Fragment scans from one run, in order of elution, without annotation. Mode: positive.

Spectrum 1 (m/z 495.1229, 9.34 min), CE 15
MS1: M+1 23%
strong (>30%): 164.989 207.022 268.051 304.992
medium (5-30%): 104.108 180.982 180.989 184.071 186.105 186.111 194.016 209.037 222.042 224.062 226.057 269.052 269.060 305.990 305.997 320.987 321.990 322.982 348.012 376.976 392.048 392.061 408.052 495.128
weak (<5%): 167.084 187.110 208.023 270.046 306.993 364.066 410.047 419.256

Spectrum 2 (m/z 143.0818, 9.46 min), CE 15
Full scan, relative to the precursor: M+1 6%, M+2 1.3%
strong (>30%): 104.986 143.080 143.084
medium (5-30%): 100.076

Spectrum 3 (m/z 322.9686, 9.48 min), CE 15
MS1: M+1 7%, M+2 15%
strong (>30%): 110.073 122.031 122.059 126.093 127.028 128.071 135.055 139.030 145.037 150.089 153.062 157.098 162.098 166.065 175.968 184.090 184.203 186.227 188.133 192.044 194.088 214.094 215.145 233.139 236.076 238.272 239.074 241.991 263.189 281.048 292.176 300.191 305.058 310.163 313.947
medium (5-30%): 123.062

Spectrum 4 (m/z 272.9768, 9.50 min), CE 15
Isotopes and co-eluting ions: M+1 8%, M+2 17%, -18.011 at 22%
strong (>30%): 109.029 110.062 114.053 119.845 119.994 120.011 128.049 133.970 135.090 143.057 144.099 144.103 144.109 148.146 150.148 150.944 156.043 156.068 157.052 159.157 160.101 161.071 163.035 176.935 178.054 193.104 198.091 207.115 209.130 211.242 216.126 227.103 227.141 245.989 252.304 254.035

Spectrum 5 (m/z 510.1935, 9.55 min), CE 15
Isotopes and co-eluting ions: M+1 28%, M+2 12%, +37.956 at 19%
strong (>30%): 185.098
medium (5-30%): 110.072 122.071 126.024 127.032 139.100 149.083 167.089 167.094 176.875 186.097 186.103 253.113 267.126 281.106 466.202
weak (<5%): 123.073 125.019 139.095 154.041 157.067 165.081 178.872 186.109 187.094 217.070 230.096 238.952 254.112 274.975 282.103 423.128

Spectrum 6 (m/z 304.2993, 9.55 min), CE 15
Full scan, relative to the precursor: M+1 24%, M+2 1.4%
strong (>30%): 212.239 304.298
medium (5-30%): 106.063 112.111 118.086 126.025 139.123 142.034 158.089 172.015 194.036 213.236 262.077 262.181
weak (<5%): 102.093 103.932 105.069 113.135 124.074 133.051 161.106 162.057 182.166 185.046 185.053 185.127 205.113 206.011 206.113 207.045 226.815 229.137 246.933 247.118 258.143 263.227

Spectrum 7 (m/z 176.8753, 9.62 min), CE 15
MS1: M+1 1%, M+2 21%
strong (>30%): 119.050 130.863 132.883 133.091 134.064 135.015 147.927 174.087 176.871 176.878

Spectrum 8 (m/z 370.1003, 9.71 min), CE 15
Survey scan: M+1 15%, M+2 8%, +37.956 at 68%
strong (>30%): 176.876
medium (5-30%): 178.875

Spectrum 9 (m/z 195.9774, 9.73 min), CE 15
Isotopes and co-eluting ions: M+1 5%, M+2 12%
strong (>30%): 102.918 105.875 105.903 113.955 114.893 120.140 128.903 129.920 132.108 134.960 135.843 138.085 141.045 142.097 143.051 143.126 148.128 150.880 153.926 156.937 156.963 157.142 159.027 160.149 167.972 170.150 170.877 183.776 186.226 187.790
medium (5-30%): 104.908 106.107 119.898 144.923 147.885 167.810

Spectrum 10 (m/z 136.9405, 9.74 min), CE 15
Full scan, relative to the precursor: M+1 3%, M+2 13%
strong (>30%): 110.039 119.038
medium (5-30%): 119.033

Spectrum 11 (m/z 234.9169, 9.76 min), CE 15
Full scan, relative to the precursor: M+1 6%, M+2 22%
strong (>30%): 132.080 132.884 146.892 179.085 221.163
medium (5-30%): 220.093

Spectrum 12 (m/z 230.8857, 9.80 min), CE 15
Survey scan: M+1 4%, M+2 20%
strong (>30%): 127.030 132.887 139.061 140.891 142.891 176.795 186.894
medium (5-30%): 102.934 102.938 110.071 132.881 135.888 140.897 146.107 151.183 160.879 161.168 184.877 184.887 186.874 186.900 211.065

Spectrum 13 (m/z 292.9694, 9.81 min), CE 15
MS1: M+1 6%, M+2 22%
strong (>30%): 100.884 111.059 135.028 151.021 165.964 165.972 166.068 167.966 217.103 257.774 266.900
medium (5-30%): 248.990 258.132 290.091

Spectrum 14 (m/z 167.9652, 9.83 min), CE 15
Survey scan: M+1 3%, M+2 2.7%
strong (>30%): 121.331 130.429 149.281

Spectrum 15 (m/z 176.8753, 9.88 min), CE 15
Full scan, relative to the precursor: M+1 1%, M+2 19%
strong (>30%): 176.876
medium (5-30%): 106.053 109.058 109.916 109.945 113.077 115.142 119.021 120.070 120.114 122.106 122.161 122.165 123.835 123.918 125.053 127.025 128.144 128.905 129.019 130.824 132.017 132.114 132.911 134.880 138.838 141.162 144.039 146.052 153.130 156.135 159.170 160.150 165.059 165.877 167.980

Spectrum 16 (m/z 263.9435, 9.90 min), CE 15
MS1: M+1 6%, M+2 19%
strong (>30%): 122.070 166.966 172.093 189.911 206.783 213.054 249.126

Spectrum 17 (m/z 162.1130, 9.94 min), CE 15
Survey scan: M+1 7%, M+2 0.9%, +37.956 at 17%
strong (>30%): 102.091 103.039 162.112
medium (5-30%): 102.977 115.104 121.937 122.964 124.849 149.193 152.133
weak (<5%): 99.999 100.938 102.033 105.983 106.129 107.906 108.090 109.051 109.853 109.867 110.064 110.976 112.848 117.939 118.950 120.997 122.161 123.002 132.835 133.120 137.128 140.035 146.827 148.090 148.098 150.842

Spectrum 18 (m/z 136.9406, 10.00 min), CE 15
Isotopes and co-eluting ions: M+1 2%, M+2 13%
strong (>30%): 101.098 108.019 110.110 111.131 111.920 113.036 114.131 115.867 117.018 117.876 122.028 122.089 126.029 132.904
medium (5-30%): 100.044 100.074 101.852 102.026 103.932 104.063 104.903 105.917 108.880 114.979 114.995 116.838 119.059 119.141 121.986 124.948 124.991 126.035 128.169 131.868 133.125 134.928

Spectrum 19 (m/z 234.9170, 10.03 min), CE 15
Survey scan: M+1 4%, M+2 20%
strong (>30%): 105.078 137.291 139.942 146.040 188.649

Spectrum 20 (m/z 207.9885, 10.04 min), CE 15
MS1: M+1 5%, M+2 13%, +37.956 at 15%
strong (>30%): 113.016 131.078 164.038
medium (5-30%): 193.341

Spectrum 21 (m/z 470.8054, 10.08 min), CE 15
strong (>30%): 176.876
medium (5-30%): 178.874

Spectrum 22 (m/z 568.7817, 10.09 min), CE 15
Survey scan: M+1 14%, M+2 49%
strong (>30%): 176.876
medium (5-30%): 178.874
weak (<5%): 177.880 316.784

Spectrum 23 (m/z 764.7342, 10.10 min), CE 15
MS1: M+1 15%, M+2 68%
strong (>30%): 176.876
medium (5-30%): 178.873 314.789
weak (<5%): 370.754 372.824 374.833 412.767 470.728

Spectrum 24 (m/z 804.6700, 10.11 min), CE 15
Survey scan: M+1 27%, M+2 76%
strong (>30%): 176.876
medium (5-30%): 178.874 314.786 370.757 412.765 452.698 454.696
weak (<5%): 158.902 180.872 204.812 232.842 316.777 316.785 370.744 423.171 452.719 468.728 508.727 510.657 510.721 510.737 608.630 774.263

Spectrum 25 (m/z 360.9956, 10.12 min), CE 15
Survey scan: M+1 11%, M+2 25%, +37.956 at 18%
strong (>30%): 244.902 246.901 268.301 269.305
medium (5-30%): 111.022 114.890 119.088 121.088 134.098 135.077 140.014 146.025 163.113 178.000 180.080 187.002 195.054 197.940 202.906 206.199 216.038 226.122 232.910 233.914 242.052 243.939 246.895 262.911 268.291 294.317 299.317 302.133 304.005 309.248 315.191 344.975

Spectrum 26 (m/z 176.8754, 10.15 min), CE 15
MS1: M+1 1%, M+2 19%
strong (>30%): 103.069 104.039 114.088 160.986 176.877
medium (5-30%): 101.100 102.126 103.919 107.999 110.879 114.880 115.039 125.085 125.896 135.956 136.182 146.882 148.047 148.106 149.845 152.871 157.038 162.968 163.880 165.885 166.993 170.141

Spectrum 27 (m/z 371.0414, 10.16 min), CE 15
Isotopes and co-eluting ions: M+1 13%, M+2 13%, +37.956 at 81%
strong (>30%): 136.062
medium (5-30%): 119.036 137.065 176.876
weak (<5%): 137.061 178.873 178.878 218.050

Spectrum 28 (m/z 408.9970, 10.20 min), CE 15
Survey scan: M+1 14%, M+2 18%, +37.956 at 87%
strong (>30%): 176.876
medium (5-30%): 110.062 111.071 117.043 122.062 124.043 133.077 149.939 152.017 169.829 174.896 176.897 177.184 178.879 190.891 201.041 205.960 218.070 218.077 219.104 236.232 240.165 249.008 259.114 264.078 268.263 269.217 278.153 304.993 332.105 333.651 350.014 352.006 352.281 365.160 381.986

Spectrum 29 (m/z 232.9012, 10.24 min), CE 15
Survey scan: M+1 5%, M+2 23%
strong (>30%): 105.002 112.047 116.071 147.077 155.010 162.045 178.079 191.061 201.911 218.099 220.913 221.203

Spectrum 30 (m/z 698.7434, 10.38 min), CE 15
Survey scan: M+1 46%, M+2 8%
strong (>30%): 698.747
medium (5-30%): 236.077 419.949 616.556
weak (<5%): 115.089 120.082 145.039 172.107 186.102 202.088 217.135 222.986 228.134 265.094 323.678 331.822 387.958 407.966 410.444 466.885 484.321 495.057 503.170 543.503 550.393 587.212 606.453 609.094 609.834 613.245 655.861 661.133 671.338 679.494 681.286 696.268

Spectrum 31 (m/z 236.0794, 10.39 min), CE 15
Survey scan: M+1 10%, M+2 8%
strong (>30%): 162.043
medium (5-30%): 101.062 107.065 121.053 121.074 126.024 127.064 129.072 132.104 145.066 154.023 160.050 163.046 163.116 165.106 166.095 173.011 176.118 177.064 178.061 178.096 179.061 192.088 193.058 193.103 193.108 195.129 203.042 219.126 236.083
weak (<5%): 135.111 138.080 158.050 159.082 178.961 194.115

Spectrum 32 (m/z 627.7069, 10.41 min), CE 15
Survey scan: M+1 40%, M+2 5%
strong (>30%): 248.897 458.831
medium (5-30%): 136.062 141.110 156.104 162.056 172.058 222.989 242.146 258.162 268.051 280.952 312.157 323.918 325.151 335.706 354.183 354.817 360.844 391.165 420.165 422.246 426.250 447.028 456.077 460.831 464.262 465.197 470.030 482.123 517.108 571.839 579.168 605.647 613.244 621.302

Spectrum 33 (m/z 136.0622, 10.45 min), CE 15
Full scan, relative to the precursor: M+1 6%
strong (>30%): 119.033 119.038 120.039 121.923 136.062
medium (5-30%): 108.042 115.865 119.129

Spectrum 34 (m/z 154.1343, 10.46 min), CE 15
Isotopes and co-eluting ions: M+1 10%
strong (>30%): 111.025 128.050 152.059 152.079

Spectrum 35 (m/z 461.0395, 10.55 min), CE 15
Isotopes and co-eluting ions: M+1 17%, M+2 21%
strong (>30%): 254.960 384.003
medium (5-30%): 112.091 127.033 134.059 140.094 146.184 169.060 175.118 181.096 187.105 191.904 207.109 212.087 213.128 228.077 228.115 231.989 254.954 255.130 270.122 284.107 295.116 319.999 360.038 361.069 365.994 366.985 384.991 385.016 388.029 389.254 426.107 445.222 453.273 461.045

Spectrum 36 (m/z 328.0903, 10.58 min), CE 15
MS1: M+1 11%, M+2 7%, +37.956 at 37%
strong (>30%): 107.049 111.045 240.269 328.089
medium (5-30%): 102.073 105.080 119.155 125.059 131.058 135.045 136.059 141.973 144.035 144.105 148.066 149.809 159.113 162.190 165.100 166.960 171.066 172.078 176.134 188.007 191.155 200.871 209.057 209.168 213.077 216.888 217.792 272.163 273.120 282.060 300.906 311.057

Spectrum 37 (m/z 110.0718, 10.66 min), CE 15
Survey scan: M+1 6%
strong (>30%): 110.070

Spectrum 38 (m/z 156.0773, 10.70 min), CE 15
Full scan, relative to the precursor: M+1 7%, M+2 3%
strong (>30%): 110.072
medium (5-30%): 111.076
weak (<5%): 111.056

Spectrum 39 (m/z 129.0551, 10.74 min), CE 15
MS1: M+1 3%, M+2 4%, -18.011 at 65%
strong (>30%): 128.061

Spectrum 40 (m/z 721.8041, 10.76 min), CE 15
strong (>30%): 721.804
medium (5-30%): 104.054 136.061 237.131 237.136
weak (<5%): 110.072 115.089 123.081 140.085 146.064 174.057 174.062 182.080 187.073 194.094 213.136 215.141 225.123 243.938 251.151 254.164 268.140 281.895 324.167 325.188 341.142 349.078 394.168 425.742 448.227 449.217 584.192 604.175 613.307 637.239 688.776

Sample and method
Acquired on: Waters SYNAPT G2-S
